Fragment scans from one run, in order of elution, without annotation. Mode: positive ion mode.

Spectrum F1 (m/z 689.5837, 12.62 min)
265.102 ... 55; 269.058 ... 11; 333.060 ... 9; 377.182 ... 11; 399.119 ... 34; 417.133 ... 100
418.130 ... 11; 419.172 ... 15; 435.120 ... 28; 668.650 ... 17; 669.634 ... 9; 670.336 ... 11
671.471 ... 31; 672.484 ... 10

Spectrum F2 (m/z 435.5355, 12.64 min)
208.976 ... 24; 249.090 ... 28; 251.065 ... 100; 252.051 ... 37; 263.042 ... 28; 277.082 ... 89
278.100 ... 26; 291.055 ... 22; 393.054 ... 61; 399.106 ... 27; 405.119 ... 94; 406.166 ... 30
417.143 ... 94; 418.085 ... 28

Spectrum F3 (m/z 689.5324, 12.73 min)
265.089 ... 58; 279.079 ... 24; 333.101 ... 15; 335.057 ... 15; 353.019 ... 23; 391.108 ... 13
399.144 ... 42; 417.156 ... 100; 419.129 ... 15; 435.118 ... 31; 607.185 ... 16; 668.676 ... 25
670.488 ... 25; 671.508 ... 70

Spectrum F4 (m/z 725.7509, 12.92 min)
251.097 ... 4; 277.029 ... 4; 377.145 ... 4; 405.166 ... 13; 417.128 ... 10; 423.189 ... 10
435.135 ... 100; 436.167 ... 8; 453.144 ... 52; 454.203 ... 5; 689.523 ... 4; 695.312 ... 8
706.985 ... 4; 707.474 ... 11

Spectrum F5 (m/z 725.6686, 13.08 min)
365.176 ... 8; 377.136 ... 6; 405.163 ... 16; 417.145 ... 12; 423.145 ... 9; 435.144 ... 100
436.180 ... 5; 453.154 ... 58; 454.131 ... 5; 687.397 ... 6; 689.502 ... 8; 695.331 ... 8
706.552 ... 6; 707.335 ... 12

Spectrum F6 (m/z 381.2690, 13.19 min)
169.955 ... 7; 184.017 ... 9; 197.111 ... 8; 226.928 ... 31; 238.142 ... 9; 262.958 ... 20
277.241 ... 100; 298.960 ... 67; 300.051 ... 16; 309.116 ... 27; 319.018 ... 5; 352.261 ... 4
361.156 ... 41; 363.399 ... 65

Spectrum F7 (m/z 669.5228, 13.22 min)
317.030 ... 100; 318.047 ... 36; 330.967 ... 77; 335.087 ... 33; 354.974 ... 27; 357.186 ... 25
373.086 ... 82; 382.183 ... 38; 442.121 ... 30; 459.145 ... 50; 585.278 ... 46; 631.616 ... 25
633.399 ... 60; 652.367 ... 27

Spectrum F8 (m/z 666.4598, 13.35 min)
283.184 ... 100; 284.140 ... 13; 309.152 ... 91; 310.179 ... 17; 311.222 ... 6; 353.115 ... 12
373.115 ... 6; 380.150 ... 46; 381.167 ... 16; 409.114 ... 23; 410.143 ... 4; 621.377 ... 5
647.425 ... 8; 663.395 ... 8

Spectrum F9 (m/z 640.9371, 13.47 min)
283.107 ... 100; 284.083 ... 10; 284.292 ... 12; 311.054 ... 11; 312.194 ... 8; 358.303 ... 8
381.159 ... 11; 554.190 ... 8; 557.294 ... 12; 594.494 ... 7; 620.484 ... 11; 621.385 ... 13
622.428 ... 8; 623.356 ... 9

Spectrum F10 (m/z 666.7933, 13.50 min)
283.113 ... 36; 309.097 ... 40; 317.032 ... 44; 331.069 ... 21; 373.025 ... 31; 380.157 ... 100
381.149 ... 36; 409.048 ... 50; 410.063 ... 23; 582.138 ... 28; 607.307 ... 21; 629.392 ... 28
647.345 ... 44; 649.418 ... 25

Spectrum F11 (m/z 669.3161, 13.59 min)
283.181 ... 81; 284.177 ... 15; 311.193 ... 100; 312.222 ... 19; 313.231 ... 2; 317.152 ... 3
373.011 ... 2; 607.364 ... 3; 631.371 ... 3; 633.449 ... 7; 663.465 ... 4; 664.406 ... 15
664.922 ... 6; 665.437 ... 4

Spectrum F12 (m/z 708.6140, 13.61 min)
317.022 ... 36; 321.027 ... 56; 425.175 ... 49; 427.950 ... 52; 450.975 ... 49; 590.390 ... 39
594.273 ... 59; 607.331 ... 36; 663.337 ... 100; 664.362 ... 57; 672.406 ... 37; 688.596 ... 76
689.461 ... 58; 691.418 ... 62

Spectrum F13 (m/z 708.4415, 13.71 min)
309.167 ... 10; 311.073 ... 7; 466.101 ... 8; 633.374 ... 7; 644.354 ... 11; 661.271 ... 16
661.533 ... 8; 663.452 ... 18; 677.214 ... 7; 689.347 ... 100; 690.116 ... 22; 690.424 ... 49
691.408 ... 17; 693.268 ... 21

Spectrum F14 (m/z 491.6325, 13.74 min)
362.209 ... 26; 393.071 ... 48; 407.159 ... 55; 409.044 ... 21; 433.090 ... 31; 445.272 ... 34
447.272 ... 39; 451.300 ... 47; 454.366 ... 47; 455.219 ... 29; 458.929 ... 100; 461.053 ... 36
471.124 ... 32; 474.216 ... 52

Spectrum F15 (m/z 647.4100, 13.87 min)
276.987 ... 48; 388.888 ... 48; 391.086 ... 52; 440.967 ... 40; 441.138 ... 39; 477.171 ... 43
515.255 ... 37; 563.234 ... 90; 564.156 ... 100; 577.080 ... 36; 629.433 ... 43; 630.513 ... 37
645.425 ... 57; 645.643 ... 43

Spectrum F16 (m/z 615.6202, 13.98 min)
194.958 ... 11; 234.973 ... 11; 303.045 ... 4; 335.051 ... 100; 336.088 ... 17; 357.049 ... 7
359.053 ... 4; 415.022 ... 5; 557.365 ... 4; 579.412 ... 3; 595.307 ... 4; 596.278 ... 5
597.461 ... 4; 598.361 ... 5

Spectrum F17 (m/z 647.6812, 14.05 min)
262.941 ... 11; 331.028 ... 5; 335.173 ... 8; 390.994 ... 6; 419.001 ... 59; 420.008 ... 5
423.143 ... 6; 513.225 ... 100; 514.217 ... 15; 601.359 ... 6; 602.303 ... 5; 627.448 ... 6
629.396 ... 11; 645.553 ... 27

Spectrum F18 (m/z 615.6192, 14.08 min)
195.032 ... 28; 201.949 ... 66; 333.023 ... 35; 335.044 ... 95; 359.112 ... 26; 415.020 ... 42
459.204 ... 24; 503.282 ... 23; 533.357 ... 28; 553.232 ... 29; 557.356 ... 100; 558.474 ... 45
577.647 ... 24; 613.378 ... 34

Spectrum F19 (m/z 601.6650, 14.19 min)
356.961 ... 22; 362.085 ... 37; 371.115 ... 20; 405.210 ... 20; 414.964 ... 33; 419.092 ... 20
456.053 ... 18; 475.131 ... 51; 555.201 ... 18; 557.361 ... 24; 581.297 ... 62; 582.489 ... 83
583.300 ... 100; 599.445 ... 36

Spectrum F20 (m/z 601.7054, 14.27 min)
343.101 ... 40; 375.209 ... 26; 415.077 ... 100; 418.138 ... 32; 430.147 ... 25; 457.284 ... 39
491.273 ... 23; 540.337 ... 24; 541.247 ... 27; 553.281 ... 40; 557.272 ... 33; 568.318 ... 30
582.197 ... 23; 583.315 ... 31

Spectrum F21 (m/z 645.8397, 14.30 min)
309.114 ... 40; 333.035 ... 100; 361.010 ... 39; 388.975 ... 63; 464.170 ... 39; 475.173 ... 39
489.352 ... 33; 563.163 ... 69; 585.209 ... 37; 589.167 ... 42; 626.307 ... 55; 627.377 ... 35
628.571 ... 52; 643.403 ... 66

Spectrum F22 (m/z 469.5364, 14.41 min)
172.084 ... 21; 184.959 ... 33; 227.990 ... 27; 271.045 ... 32; 272.046 ... 100; 282.997 ... 20
286.966 ... 24; 312.184 ... 30; 313.990 ... 73; 326.209 ... 19; 438.053 ... 17; 448.992 ... 21
450.235 ... 27; 451.053 ... 33

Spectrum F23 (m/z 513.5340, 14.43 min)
232.973 ... 63; 260.022 ... 39; 283.031 ... 92; 317.140 ... 68; 327.003 ... 95; 340.834 ... 40
371.928 ... 72; 376.210 ... 54; 389.715 ... 44; 399.084 ... 44; 443.125 ... 90; 444.144 ... 83
494.088 ... 60; 496.016 ... 100

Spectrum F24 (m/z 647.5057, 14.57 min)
335.075 ... 23; 389.035 ... 16; 390.969 ... 48; 447.240 ... 19; 475.205 ... 94; 481.174 ... 18
489.219 ... 100; 565.110 ... 18; 565.292 ... 15; 571.230 ... 17; 590.481 ... 19; 628.473 ... 19
629.389 ... 21; 645.484 ... 21

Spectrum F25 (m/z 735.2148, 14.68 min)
385.135 ... 38; 501.224 ... 66; 502.215 ... 30; 517.210 ... 7; 519.222 ... 69; 520.291 ... 20
635.350 ... 10; 651.306 ... 8; 653.355 ... 100; 653.928 ... 9; 654.344 ... 47; 716.408 ... 20
717.391 ... 15; 732.590 ... 14

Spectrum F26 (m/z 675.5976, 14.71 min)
337.109 ... 58; 389.052 ... 94; 391.143 ... 74; 419.146 ... 68; 432.898 ... 42; 489.123 ... 36
501.204 ... 51; 502.135 ... 39; 512.033 ... 100; 515.303 ... 57; 591.328 ... 80; 641.429 ... 34
655.481 ... 38; 657.275 ... 42

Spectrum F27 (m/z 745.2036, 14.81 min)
607.217 ... 10; 608.236 ... 4; 663.428 ... 100; 664.398 ... 50; 665.493 ... 11; 675.348 ... 15
676.453 ... 14; 737.491 ... 3

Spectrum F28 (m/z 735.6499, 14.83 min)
533.149 ... 3; 653.409 ... 100; 654.336 ... 47; 655.350 ... 5

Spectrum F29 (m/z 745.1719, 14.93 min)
551.278 ... 3; 607.308 ... 18; 608.461 ... 4; 609.368 ... 6; 663.409 ... 100; 664.411 ... 63
665.244 ... 4; 665.456 ... 4

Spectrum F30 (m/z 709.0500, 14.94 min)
551.320 ... 7; 552.312 ... 5; 607.381 ... 38; 608.358 ... 22; 663.467 ... 100; 664.364 ... 38

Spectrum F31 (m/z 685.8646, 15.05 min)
309.084 ... 29; 331.022 ... 22; 431.078 ... 47; 461.111 ... 25; 489.179 ... 100; 515.235 ... 50
557.250 ... 17; 615.405 ... 15; 620.084 ... 14; 620.960 ... 25; 623.303 ... 15; 651.397 ... 16
666.520 ... 19; 669.366 ... 28

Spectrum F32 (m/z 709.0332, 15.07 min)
551.246 ... 4; 552.335 ... 3; 607.356 ... 47; 608.369 ... 21; 639.547 ... 6; 640.630 ... 2
663.425 ... 100; 664.353 ... 43

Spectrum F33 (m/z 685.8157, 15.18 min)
329.087 ... 13; 347.095 ... 19; 404.960 ... 11; 429.164 ... 12; 515.157 ... 14; 610.272 ... 12
612.095 ... 13; 615.449 ... 100; 616.499 ... 23; 617.495 ... 28; 639.294 ... 10; 655.675 ... 11
668.403 ... 9; 683.395 ... 19

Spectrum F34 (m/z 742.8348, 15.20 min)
607.312 ... 19; 608.311 ... 11; 663.407 ... 100; 664.391 ... 23

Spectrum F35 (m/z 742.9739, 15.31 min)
332.990 ... 2; 607.283 ... 12; 608.448 ... 7; 663.411 ... 100; 664.383 ... 27; 697.429 ... 3
718.505 ... 3; 724.400 ... 3

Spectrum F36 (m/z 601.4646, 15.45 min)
334.210 ... 11; 346.084 ... 12; 349.017 ... 100; 415.991 ... 12; 483.272 ... 26; 507.022 ... 11
521.202 ... 14; 525.424 ... 15; 531.125 ... 12; 531.429 ... 12; 532.216 ... 13; 543.392 ... 11
582.422 ... 12; 599.439 ... 24

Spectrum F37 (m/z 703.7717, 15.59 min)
231.982 ... 14; 284.887 ... 15; 349.982 ... 37; 388.958 ... 85; 389.999 ... 14; 419.009 ... 52
569.364 ... 100; 570.261 ... 25; 577.240 ... 29; 659.428 ... 12; 685.470 ... 55; 686.466 ... 22
687.546 ... 18; 701.438 ... 19

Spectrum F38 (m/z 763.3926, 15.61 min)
413.189 ... 41; 414.199 ... 8; 529.295 ... 85; 530.251 ... 29; 545.380 ... 8; 546.311 ... 6
547.259 ... 63; 548.347 ... 20; 549.303 ... 7; 681.034 ... 30; 681.411 ... 100; 682.337 ... 51
683.439 ... 7; 757.499 ... 8

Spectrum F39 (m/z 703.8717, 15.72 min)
231.984 ... 54; 297.334 ... 26; 349.936 ... 100; 365.022 ... 30; 388.902 ... 37; 420.996 ... 32
477.145 ... 34; 503.087 ... 32; 577.152 ... 58; 622.301 ... 33; 657.491 ... 34; 674.616 ... 31
685.532 ... 62; 701.413 ... 50

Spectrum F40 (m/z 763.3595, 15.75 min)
209.991 ... 9; 432.979 ... 11; 530.254 ... 15; 531.241 ... 8; 562.398 ... 9; 681.395 ... 31
681.804 ... 22; 682.437 ... 100; 687.496 ... 9; 693.483 ... 11; 720.337 ... 8; 743.404 ... 13
743.576 ... 21; 744.605 ... 18

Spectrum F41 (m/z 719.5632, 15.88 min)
293.022 ... 26; 360.023 ... 20; 433.022 ... 45; 435.023 ... 23; 461.243 ... 26; 463.116 ... 70
477.116 ... 54; 497.121 ... 100; 521.115 ... 25; 575.240 ... 29; 577.274 ... 23; 610.397 ... 26
671.289 ... 43; 699.461 ... 60

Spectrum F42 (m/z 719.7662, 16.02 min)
294.084 ... 44; 329.022 ... 60; 394.084 ... 39; 433.053 ... 45; 463.114 ... 54; 478.866 ... 46
489.272 ... 44; 503.178 ... 69; 577.355 ... 100; 583.022 ... 70; 620.616 ... 39; 635.461 ... 77
674.366 ... 71; 701.442 ... 90

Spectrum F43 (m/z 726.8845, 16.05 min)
464.105 ... 4; 543.258 ... 3; 544.230 ... 3; 560.870 ... 3; 561.257 ... 3; 652.363 ... 3
658.492 ... 3; 663.447 ... 10; 664.340 ... 4; 680.778 ... 8; 681.391 ... 100; 682.430 ... 35
711.835 ... 4; 724.664 ... 3

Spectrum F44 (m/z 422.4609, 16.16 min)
134.099 ... 35; 135.005 ... 5; 147.875 ... 11; 148.067 ... 14; 162.110 ... 9; 194.959 ... 5
296.093 ... 6; 322.033 ... 14; 336.107 ... 100; 337.088 ... 35; 350.072 ... 12; 351.145 ... 10
364.114 ... 12; 365.102 ... 3

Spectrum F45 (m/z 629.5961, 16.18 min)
276.928 ... 24; 313.336 ... 19; 317.037 ... 100; 317.957 ... 24; 318.123 ... 18; 373.089 ... 53
415.026 ... 33; 422.965 ... 17; 562.928 ... 17; 583.316 ... 20; 595.398 ... 15; 606.743 ... 23
609.331 ... 30; 610.642 ... 27

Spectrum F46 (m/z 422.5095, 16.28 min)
120.132 ... 3; 133.999 ... 10; 147.966 ... 10; 296.277 ... 2; 322.089 ... 8; 323.134 ... 5
336.114 ... 100; 337.074 ... 15; 350.110 ... 11; 351.073 ... 4; 378.142 ... 4

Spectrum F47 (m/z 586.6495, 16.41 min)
361.164 ... 2; 371.076 ... 2; 474.200 ... 100; 475.176 ... 28; 530.260 ... 100; 531.290 ... 25
570.572 ... 2

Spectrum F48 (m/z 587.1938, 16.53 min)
247.035 ... 9; 281.272 ... 7; 334.951 ... 17; 335.868 ... 7; 361.184 ... 42; 389.178 ... 8
401.210 ... 8; 474.239 ... 82; 475.095 ... 21; 530.273 ... 100; 531.253 ... 32; 543.269 ... 9
570.488 ... 16; 585.375 ... 10

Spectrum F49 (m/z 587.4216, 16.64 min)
280.928 ... 12; 328.960 ... 13; 345.272 ... 12; 361.235 ... 100; 362.134 ... 25; 370.994 ... 14
474.155 ... 43; 475.211 ... 13; 477.209 ... 13; 530.306 ... 31; 570.418 ... 55; 571.509 ... 40
572.589 ... 29; 585.569 ... 27

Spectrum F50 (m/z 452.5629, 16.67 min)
134.053 ... 3; 170.146 ... 2; 172.171 ... 7; 203.115 ... 3; 211.959 ... 3; 238.928 ... 4
310.241 ... 10; 312.250 ... 100; 313.233 ... 31; 334.085 ... 4; 409.057 ... 3; 412.303 ... 2

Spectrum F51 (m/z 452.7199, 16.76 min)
172.044 ... 5; 183.053 ... 8; 184.198 ... 5; 270.084 ... 7; 310.242 ... 13; 311.334 ... 4
312.262 ... 100; 313.299 ... 42; 316.209 ... 4; 325.968 ... 6; 326.178 ... 5; 366.271 ... 4
380.178 ... 6; 406.210 ... 5

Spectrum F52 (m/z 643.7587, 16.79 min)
285.054 ... 79; 317.178 ... 53; 339.097 ... 68; 361.187 ... 100; 362.142 ... 79; 433.179 ... 43
501.397 ... 46; 559.586 ... 39; 562.150 ... 42; 579.553 ... 36; 581.037 ... 41; 625.704 ... 39
627.418 ... 76; 641.248 ... 45

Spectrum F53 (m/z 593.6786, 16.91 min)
226.926 ... 31; 256.956 ... 32; 331.146 ... 33; 334.991 ... 30; 339.272 ... 41; 366.932 ... 29
395.272 ... 59; 511.176 ... 93; 512.136 ... 100; 533.337 ... 34; 574.115 ... 34; 575.366 ... 63
576.246 ... 74; 576.396 ... 48

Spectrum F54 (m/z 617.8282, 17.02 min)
221.053 ... 50; 332.991 ... 62; 339.160 ... 46; 351.053 ... 49; 418.462 ... 68; 461.147 ... 71
475.335 ... 45; 499.147 ... 68; 533.270 ... 61; 534.928 ... 46; 536.898 ... 62; 553.834 ... 51
555.462 ... 100; 562.335 ... 56

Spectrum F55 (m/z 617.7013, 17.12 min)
303.022 ... 54; 322.116 ... 53; 339.145 ... 100; 340.804 ... 70; 389.053 ... 63; 393.241 ... 52
476.335 ... 51; 533.241 ... 48; 533.963 ... 91; 534.884 ... 63; 536.337 ... 54; 553.677 ... 51
571.401 ... 75; 592.647 ... 59

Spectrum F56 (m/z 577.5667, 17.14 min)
239.087 ... 37; 253.053 ... 31; 265.094 ... 100; 319.053 ... 30; 403.960 ... 27; 408.209 ... 32
444.211 ... 29; 447.125 ... 32; 495.138 ... 39; 516.303 ... 31; 559.298 ... 92; 560.354 ... 82
575.252 ... 27; 575.525 ... 26

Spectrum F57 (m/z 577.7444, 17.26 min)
247.146 ... 34; 251.053 ... 25; 265.060 ... 47; 276.060 ... 40; 337.053 ... 40; 393.021 ... 44
448.022 ... 54; 460.930 ... 29; 478.155 ... 44; 495.032 ... 49; 528.178 ... 41; 550.462 ... 31
559.224 ... 100; 575.269 ... 43

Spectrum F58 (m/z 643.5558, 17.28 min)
228.991 ... 13; 263.022 ... 14; 278.897 ... 9; 339.168 ... 32; 361.100 ... 38; 453.240 ... 13
521.183 ... 100; 522.242 ... 29; 526.867 ... 11; 559.987 ... 9; 562.084 ... 13; 581.243 ... 35
602.491 ... 9; 607.291 ... 9

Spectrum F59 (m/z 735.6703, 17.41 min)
295.090 ... 18; 421.217 ... 22; 593.179 ... 11; 693.169 ... 12; 694.154 ... 100; 694.754 ... 9
695.192 ... 24; 711.677 ... 9; 712.962 ... 17; 713.331 ... 24; 713.599 ... 9; 714.067 ... 11
714.470 ... 14; 716.522 ... 11

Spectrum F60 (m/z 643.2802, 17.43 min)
325.836 ... 5; 342.178 ... 7; 361.135 ... 6; 395.085 ... 4; 422.053 ... 5; 442.147 ... 6
451.028 ... 6; 464.243 ... 5; 521.230 ... 100; 522.253 ... 46; 523.358 ... 10; 559.553 ... 5
581.208 ... 19; 582.083 ... 5

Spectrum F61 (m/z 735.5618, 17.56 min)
295.049 ... 23; 403.211 ... 13; 421.195 ... 24; 568.126 ... 14; 691.178 ... 14; 691.586 ... 29
692.055 ... 57; 692.746 ... 12; 693.010 ... 18; 694.184 ... 100; 712.726 ... 13; 713.073 ... 15
713.854 ... 14; 714.311 ... 14

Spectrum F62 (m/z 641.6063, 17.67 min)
265.959 ... 7; 291.865 ... 7; 502.022 ... 19; 514.554 ... 8; 521.158 ... 100; 522.184 ... 41
557.741 ... 9; 568.224 ... 21; 582.148 ... 9; 619.961 ... 11; 622.117 ... 24; 622.584 ... 17
624.803 ... 10; 631.053 ... 8

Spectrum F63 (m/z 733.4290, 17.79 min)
295.060 ... 16; 421.153 ... 58; 438.169 ... 18; 573.135 ... 18; 590.149 ... 100; 591.097 ... 59
630.963 ... 21; 631.175 ... 19; 632.119 ... 18; 651.114 ... 16; 690.019 ... 15; 691.187 ... 16
691.720 ... 47; 692.016 ... 25

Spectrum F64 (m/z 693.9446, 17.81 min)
269.168 ... 14; 295.098 ... 51; 336.010 ... 23; 409.759 ... 11; 410.041 ... 55; 411.044 ... 12
421.142 ... 100; 422.105 ... 19; 429.964 ... 24; 573.139 ... 16; 591.172 ... 17; 592.109 ... 20
632.121 ... 17; 650.993 ... 16

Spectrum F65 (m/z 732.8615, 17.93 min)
295.105 ... 11; 421.121 ... 18; 438.160 ... 13; 439.156 ... 13; 562.114 ... 37; 590.119 ... 100
591.070 ... 25; 630.163 ... 11; 631.246 ... 42; 650.098 ... 17; 682.002 ... 12; 690.107 ... 13
691.713 ... 44; 692.003 ... 28

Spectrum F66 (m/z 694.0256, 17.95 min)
295.025 ... 42; 334.018 ... 15; 336.034 ... 30; 403.195 ... 13; 409.982 ... 41; 421.163 ... 100
422.182 ... 13; 429.997 ... 15; 572.999 ... 12; 591.099 ... 15; 632.063 ... 23; 633.134 ... 10
651.401 ... 14; 684.397 ... 16

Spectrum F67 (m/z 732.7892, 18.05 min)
438.281 ... 15; 562.170 ... 13; 572.058 ... 10; 590.119 ... 100; 591.059 ... 24; 631.157 ... 23
632.276 ... 17; 643.991 ... 13; 670.476 ... 13; 689.678 ... 11; 691.053 ... 25; 691.877 ... 46
692.094 ... 10; 729.747 ... 10

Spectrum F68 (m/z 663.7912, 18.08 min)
334.057 ... 5; 396.303 ... 8; 495.031 ... 17; 496.137 ... 6; 549.241 ... 6; 551.266 ... 57
552.379 ... 31; 560.648 ... 8; 581.209 ... 7; 603.022 ... 7; 607.023 ... 11; 607.366 ... 100
608.327 ... 21; 647.459 ... 14

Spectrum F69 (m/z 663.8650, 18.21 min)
333.973 ... 23; 335.012 ... 27; 354.118 ... 18; 478.741 ... 17; 495.167 ... 86; 496.075 ... 45
550.740 ... 19; 551.073 ... 43; 551.330 ... 87; 552.154 ... 100; 606.992 ... 28; 607.332 ... 97
608.319 ... 51; 617.991 ... 20

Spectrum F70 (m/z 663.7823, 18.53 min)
318.335 ... 24; 334.013 ... 17; 495.049 ... 25; 496.360 ... 17; 551.237 ... 100; 551.778 ... 23
552.147 ... 25; 590.293 ... 27; 607.265 ... 56; 607.444 ... 41; 608.437 ... 42; 643.209 ... 18
647.366 ... 28; 648.399 ... 15

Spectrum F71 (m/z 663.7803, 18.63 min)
332.081 ... 17; 333.052 ... 12; 333.980 ... 20; 335.011 ... 14; 345.865 ... 11; 495.116 ... 45
496.122 ... 12; 551.165 ... 53; 552.291 ... 23; 607.311 ... 100; 608.043 ... 13; 608.316 ... 14
617.211 ... 16; 647.206 ... 12

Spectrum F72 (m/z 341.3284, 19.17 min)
109.013 ... 6; 110.084 ... 23; 111.053 ... 16; 116.959 ... 22; 137.133 ... 58; 179.146 ... 12
191.116 ... 100; 215.017 ... 6; 229.209 ... 13; 265.204 ... 4; 267.116 ... 44; 285.084 ... 23

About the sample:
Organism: Fungi
Instrument: amaZon X
Preparation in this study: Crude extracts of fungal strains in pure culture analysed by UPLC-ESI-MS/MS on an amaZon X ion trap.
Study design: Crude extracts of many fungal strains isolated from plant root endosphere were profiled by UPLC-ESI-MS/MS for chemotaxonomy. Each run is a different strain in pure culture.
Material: crude extract of pure fungal culture
Method: UPLC-ESI-MS/MS, amaZon X
Setting: root endosphere isolate
Title: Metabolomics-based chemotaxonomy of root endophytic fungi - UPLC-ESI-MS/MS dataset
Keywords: Endophytes, Fungi
